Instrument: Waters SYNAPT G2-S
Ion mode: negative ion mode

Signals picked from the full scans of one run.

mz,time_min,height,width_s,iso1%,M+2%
341.198,0.42,7.4e2,23,-,-
89.036,0.60,3.8e3,9,-,-
196.034,0.60,3.4e3,14,-,-
187.049,0.60,3.0e3,14,-,-
128.046,0.60,1.6e3,14,-,-
208.991,0.60,9.7e2,17,-,-
168.038,0.65,3.1e3,18,-,-
201.044,0.65,2.1e3,17,-,-
121.040,0.65,8.6e2,17,-,-
213.117,0.65,7.7e2,12,-,-
138.029,0.70,3.1e3,9,-,-
381.234,0.70,1.0e3,20,-,-
367.222,0.70,1.0e3,18,-,-
236.108,0.70,7.4e2,26,-,-
241.147,0.70,6.9e2,12,-,-
501.293,0.75,3.8e3,12,29,-
499.282,0.75,3.8e3,9,28,-
297.150,0.75,2.9e3,15,21,11
266.152,0.75,1.8e3,15,-,-
431.124,0.75,1.0e3,15,-,-
262.075,0.75,8.9e2,12,-,-
423.141,0.81,7.1e2,20,-,-
421.211,0.86,7.9e4,9,-,-
194.089,0.86,1.5e3,18,-,-
277.182,0.91,1.9e3,14,-,-
397.214,0.91,9.2e2,26,23,-
233.158,0.96,1.5e3,20,-,-
526.263,1.04,9.1e2,17,-,-
476.257,1.09,4.2e3,9,-,-
297.241,1.09,1.3e3,23,-,-
250.146,1.14,1.5e3,17,-,-
591.314,1.14,1.3e3,12,-,-
623.121,1.19,1.9e3,15,-,-
473.263,1.19,1.4e3,9,-,-
431.123,1.19,8.5e2,23,-,-
540.303,1.29,1.1e5,9,22,-
480.288,1.29,7.5e4,9,24,3
791.431,1.29,9.4e2,15,52,-
452.260,1.34,7.1e4,12,20,-
506.301,1.34,1.1e4,12,-,-
